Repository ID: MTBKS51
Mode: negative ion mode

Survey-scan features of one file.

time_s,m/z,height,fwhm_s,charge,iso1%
946,1057.565,1.6e1,4,-,-
947,234.819,3.4e1,8,-,-
947,1041.591,1.8e1,7,-,-
947,711.516,3.9e1,3,-,-
947,921.651,1.9e1,5,-,-
947,714.494,1.8e1,3,-,-
947,979.565,1.6e1,4,-,-
948,437.343,3.3e1,5,-,-
948,846.631,2.9e1,5,-,-
948,1058.564,1.6e1,3,-,-
948,1014.561,4.2e1,6,1,65
948,789.535,2.6e1,4,-,-
949,871.654,4.1e1,9,-,-
949,886.669,3.5e1,5,-,-
949,992.588,3.3e1,8,-,-
949,976.560,3.3e1,5,-,-
949,900.676,3.1e1,9,-,-
949,277.143,1.4e1,3,-,-
949,406.275,6.1e1,12,-,-
949,101.930,3.0e1,14,-,-
949,234.822,2.7e1,8,-,-
949,339.204,2.5e1,7,-,-
949,255.228,2.5e1,6,-,-
949,671.504,2.4e1,6,-,-
949,201.845,2.2e1,5,-,-
950,355.160,5.4e1,6,-,-
950,199.854,3.8e1,5,-,-
950,439.313,2.3e1,7,-,-
950,134.862,2.1e1,3,-,-
950,628.455,2.0e1,4,-,-
950,199.848,5.6e1,8,-,-
950,168.837,3.4e1,6,-,-
950,872.663,2.5e1,6,-,-
950,125.926,2.5e1,12,-,-
951,874.668,5.1e1,4,-,-
951,697.493,4.8e1,10,-,-
951,990.588,4.8e1,12,-,-
951,357.162,2.9e1,7,-,-
951,667.505,2.9e1,5,-,-
951,978.571,2.6e1,6,-,-
